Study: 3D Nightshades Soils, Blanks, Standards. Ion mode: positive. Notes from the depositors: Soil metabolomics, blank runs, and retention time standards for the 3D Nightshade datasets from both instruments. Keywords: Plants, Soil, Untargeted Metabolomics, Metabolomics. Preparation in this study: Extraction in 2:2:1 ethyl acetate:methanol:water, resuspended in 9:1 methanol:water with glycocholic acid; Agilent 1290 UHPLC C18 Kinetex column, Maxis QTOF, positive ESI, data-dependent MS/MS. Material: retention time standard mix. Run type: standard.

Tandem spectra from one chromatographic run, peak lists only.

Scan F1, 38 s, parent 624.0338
289.941, 3%
290.925, 3%
331.954, 4%
351.957, 2%
373.968, 2%
393.969, 5%
413.979, 3%
415.970, 3%
455.984, 5%
475.991, 7%
477.986, 7%
540.006, 15%
541.003, 2%
558.016, 6%
622.028, 100%
624.033, 3%

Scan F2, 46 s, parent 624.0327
186.961, 2%
289.939, 3%
351.955, 2%
393.969, 6%
413.977, 3%
415.969, 4%
455.985, 4%
457.977, 2%
475.991, 5%
477.987, 8%
540.005, 21%
541.007, 3%
558.014, 8%
622.029, 100%
624.030, 4%

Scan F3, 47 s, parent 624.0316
349.961, 2%
351.960, 2%
393.965, 4%
413.974, 5%
415.968, 4%
455.987, 5%
457.980, 3%
475.991, 8%
477.987, 6%
478.978, 3%
540.003, 16%
541.013, 2%
558.015, 5%
622.029, 100%

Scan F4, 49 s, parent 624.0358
289.940, 2%
290.930, 2%
331.950, 3%
351.956, 2%
393.971, 7%
395.966, 2%
413.976, 4%
455.991, 5%
458.987, 2%
475.993, 4%
477.989, 8%
540.006, 19%
541.008, 2%
558.017, 5%
622.029, 100%
624.031, 3%

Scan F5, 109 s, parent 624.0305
289.939, 2%
393.968, 5%
413.977, 4%
415.969, 3%
455.983, 5%
475.988, 5%
477.986, 8%
540.005, 16%
541.012, 2%
558.017, 5%
622.029, 100%
624.024, 4%

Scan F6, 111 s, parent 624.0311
290.924, 2%
333.943, 2%
351.963, 2%
393.969, 5%
413.974, 4%
415.966, 4%
455.984, 6%
475.993, 6%
477.988, 7%
540.004, 13%
541.006, 3%
558.017, 6%
622.028, 100%
624.031, 6%

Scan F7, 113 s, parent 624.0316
269.934, 2%
289.936, 3%
331.954, 4%
351.956, 4%
393.966, 6%
413.977, 3%
415.977, 3%
455.984, 4%
475.994, 5%
477.985, 10%
540.004, 19%
541.003, 3%
558.017, 6%
622.030, 100%
624.031, 3%

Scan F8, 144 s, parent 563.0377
108.044, 3%
156.009, 15%
157.014, 3%
158.009, 3%
271.028, 13%
272.033, 5%
273.020, 3%
279.084, 3%
293.012, 100%
294.015, 19%
295.010, 6%
308.980, 8%
326.985, 7%
344.998, 5%
346.003, 2%
363.009, 3%

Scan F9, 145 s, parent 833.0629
156.011, 10%
271.030, 12%
293.013, 100%
294.014, 12%
295.008, 8%
311.021, 3%
326.987, 2%
344.999, 2%
579.002, 5%
597.012, 4%

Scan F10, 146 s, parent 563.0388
108.045, 3%
156.010, 20%
271.030, 16%
272.032, 4%
273.027, 4%
293.012, 100%
294.012, 18%
295.009, 9%
308.976, 10%
311.026, 3%
326.988, 7%
344.998, 9%
346.006, 3%
346.997, 3%
363.006, 3%

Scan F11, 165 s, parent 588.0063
108.044, 4%
156.010, 13%
285.018, 10%
286.021, 2%
287.015, 3%
307.000, 100%
308.003, 7%
314.002, 2%
322.968, 3%
324.961, 2%
325.012, 3%
340.975, 6%
342.970, 2%
358.989, 7%
360.983, 2%
376.995, 5%

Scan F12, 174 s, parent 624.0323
245.934, 2%
269.934, 2%
287.948, 2%
289.946, 2%
353.955, 2%
393.970, 5%
413.973, 4%
455.986, 4%
475.993, 4%
477.989, 7%
540.006, 13%
541.013, 2%
558.013, 6%
622.028, 100%
624.035, 3%

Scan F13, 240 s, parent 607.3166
105.071, 10%
117.066, 6%
133.083, 6%
177.107, 7%
191.085, 8%
233.131, 18%
234.131, 5%
278.188, 100%
279.190, 20%

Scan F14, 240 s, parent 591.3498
105.070, 3%
117.071, 3%
133.084, 2%
155.081, 2%
191.083, 3%
233.130, 18%
234.134, 4%
278.189, 100%
279.192, 27%
280.194, 2%

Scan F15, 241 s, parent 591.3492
117.070, 4%
155.086, 2%
233.131, 17%
234.134, 4%
278.189, 100%
279.192, 23%
280.194, 3%

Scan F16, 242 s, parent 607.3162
105.071, 5%
133.089, 5%
233.130, 23%
234.137, 5%
278.189, 100%
279.190, 37%

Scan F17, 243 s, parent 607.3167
105.070, 3%
117.071, 3%
155.081, 4%
191.082, 5%
233.131, 18%
234.133, 5%
278.188, 100%
279.192, 29%
280.195, 3%

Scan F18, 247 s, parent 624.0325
191.957, 3%
254.926, 2%
269.933, 3%
290.926, 4%
291.937, 2%
329.956, 3%
331.951, 3%
333.958, 2%
351.957, 3%
353.959, 2%
393.974, 6%
413.976, 6%
415.975, 4%
455.985, 6%
475.991, 4%
477.988, 8%
540.004, 20%
541.010, 3%
558.013, 6%
622.029, 100%
624.033, 3%

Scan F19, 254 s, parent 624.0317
311.946, 2%
331.950, 2%
333.947, 3%
351.957, 4%
353.952, 3%
354.934, 2%
393.969, 5%
413.979, 5%
415.973, 6%
455.984, 3%
475.989, 4%
477.988, 7%
540.006, 14%
541.012, 2%
558.016, 6%
622.029, 100%
624.034, 3%

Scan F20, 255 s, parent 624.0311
331.952, 2%
351.955, 3%
393.967, 4%
413.978, 4%
415.969, 3%
455.988, 3%
475.989, 3%
477.986, 7%
540.006, 14%
558.013, 12%
622.028, 100%

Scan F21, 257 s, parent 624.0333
287.944, 2%
291.935, 2%
311.948, 3%
351.961, 4%
393.969, 7%
415.968, 4%
455.985, 4%
475.993, 4%
477.990, 7%
540.004, 14%
541.008, 2%
558.015, 8%
622.029, 100%
624.031, 4%

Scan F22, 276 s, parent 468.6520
268.095, 13%
269.099, 3%
319.094, 62%
320.097, 8%
328.100, 100%
329.101, 7%
370.093, 3%
388.106, 3%
468.652, 9%

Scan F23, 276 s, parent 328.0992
184.109, 7%
258.081, 8%
268.094, 100%
269.098, 22%
310.074, 7%
319.094, 34%
320.093, 6%
328.098, 59%

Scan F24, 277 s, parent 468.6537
268.094, 14%
269.100, 3%
319.094, 64%
320.096, 8%
321.083, 3%
322.102, 6%
322.360, 2%
327.084, 3%
328.100, 100%
329.102, 8%
330.092, 3%
370.096, 4%
374.088, 2%
388.101, 2%
468.655, 8%

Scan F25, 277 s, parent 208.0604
148.088, 21%
165.111, 27%
178.541, 51%
184.108, 25%
187.547, 37%
196.552, 100%

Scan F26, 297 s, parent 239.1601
177.049, 32%
186.053, 31%
190.046, 46%
195.056, 42%
199.053, 26%
204.062, 100%
206.070, 40%
212.110, 33%
215.066, 30%
239.158, 72%

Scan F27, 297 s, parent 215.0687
184.109, 83%
204.059, 34%
212.104, 100%
213.107, 29%

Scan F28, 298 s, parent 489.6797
268.096, 13%
269.099, 3%
305.080, 6%
314.085, 12%
319.095, 24%
328.101, 27%
329.104, 2%
333.112, 99%
334.113, 9%
342.117, 100%
343.119, 8%
370.096, 3%
388.105, 2%
489.678, 24%

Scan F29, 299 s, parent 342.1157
184.110, 2%
212.105, 6%
240.069, 3%
242.117, 2%
258.079, 7%
268.096, 100%
269.099, 15%
276.089, 4%
286.111, 3%
298.073, 5%
305.078, 7%
314.083, 9%
316.084, 4%
319.094, 4%
324.045, 2%
327.075, 3%
328.100, 12%
329.101, 2%
330.029, 3%
332.025, 2%
333.109, 7%
334.099, 4%
342.115, 14%

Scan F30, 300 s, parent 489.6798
268.096, 14%
269.099, 3%
305.080, 6%
314.085, 12%
319.096, 23%
328.101, 27%
329.102, 3%
333.112, 100%
334.113, 8%
335.108, 2%
342.118, 93%
343.118, 7%
370.093, 3%
388.106, 3%
489.679, 19%

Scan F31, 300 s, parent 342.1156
158.095, 3%
184.109, 4%
212.105, 5%
240.071, 8%
258.077, 5%
268.095, 100%
269.098, 15%
270.098, 6%
276.089, 4%
280.065, 6%
286.106, 3%
294.099, 4%
298.073, 6%
299.079, 3%
305.080, 11%
313.125, 3%
314.084, 22%
315.088, 3%
316.082, 8%
317.089, 3%
319.095, 24%
324.052, 3%
328.098, 22%
329.101, 5%
333.111, 18%
334.092, 4%
335.096, 3%
342.117, 27%

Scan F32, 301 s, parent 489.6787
268.095, 15%
269.099, 2%
305.079, 6%
314.084, 13%
319.095, 20%
320.096, 2%
328.100, 29%
329.101, 3%
333.111, 83%
334.112, 8%
335.107, 2%
342.117, 100%
343.118, 10%
344.115, 3%
370.095, 3%
388.104, 3%
489.677, 21%

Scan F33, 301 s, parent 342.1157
212.104, 9%
240.067, 10%
242.111, 6%
258.079, 5%
268.095, 100%
269.099, 32%
276.088, 9%
280.056, 5%
286.108, 5%
298.071, 7%
301.090, 5%
305.080, 14%
314.082, 34%
316.082, 8%
317.082, 5%
319.094, 22%
320.095, 7%
328.099, 39%
329.103, 5%
333.111, 26%
334.102, 5%
342.115, 43%

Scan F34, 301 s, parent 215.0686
180.539, 27%
184.109, 45%
185.550, 40%
189.544, 100%
194.555, 29%
198.552, 16%
203.559, 91%
204.063, 27%
212.107, 45%

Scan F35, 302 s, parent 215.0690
162.528, 29%
171.535, 62%
176.546, 41%
180.540, 29%
184.112, 58%
185.547, 46%
189.545, 100%
194.556, 45%
203.561, 81%
212.103, 35%

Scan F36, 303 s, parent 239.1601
172.035, 32%
177.044, 30%
181.039, 33%
190.046, 100%
195.054, 27%
204.063, 64%
206.060, 32%
212.105, 27%
215.069, 40%
239.160, 37%

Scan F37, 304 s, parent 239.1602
186.049, 42%
190.046, 100%
212.105, 83%
239.161, 44%

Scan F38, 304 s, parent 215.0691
111.117, 30%
176.541, 20%
180.539, 40%
185.545, 21%
189.546, 100%
194.553, 23%
203.560, 65%
212.105, 58%

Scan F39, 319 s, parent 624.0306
204.969, 2%
226.981, 2%
245.935, 2%
287.941, 3%
289.937, 4%
291.939, 3%
331.947, 5%
351.954, 3%
393.970, 7%
413.978, 3%
415.970, 5%
455.984, 3%
475.993, 5%
477.988, 11%
540.004, 20%
541.005, 4%
558.021, 5%
622.029, 100%
624.032, 3%

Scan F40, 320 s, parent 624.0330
252.926, 2%
331.954, 4%
351.956, 3%
393.967, 4%
413.973, 5%
415.966, 6%
455.988, 5%
475.994, 8%
477.991, 4%
540.005, 21%
558.013, 4%
622.030, 100%
624.038, 3%

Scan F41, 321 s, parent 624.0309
245.934, 3%
274.934, 3%
289.939, 2%
311.940, 3%
329.953, 3%
331.952, 3%
351.960, 3%
371.968, 3%
391.973, 3%
393.971, 3%
413.972, 3%
455.985, 5%
457.980, 2%
475.990, 6%
477.991, 8%
540.007, 23%
541.009, 2%
558.012, 5%
622.030, 100%
624.036, 3%

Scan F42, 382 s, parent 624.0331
206.968, 3%
269.940, 3%
292.918, 3%
331.954, 4%
336.942, 2%
351.954, 5%
393.969, 5%
413.974, 5%
415.968, 4%
455.994, 5%
457.984, 3%
475.991, 8%
477.987, 11%
540.006, 22%
558.019, 7%
622.029, 100%
624.032, 4%

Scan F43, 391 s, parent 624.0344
289.940, 3%
329.958, 2%
331.950, 4%
353.951, 3%
413.979, 3%
415.960, 7%
455.987, 6%
475.991, 3%
477.988, 7%
540.005, 17%
558.017, 3%
559.025, 3%
622.030, 100%
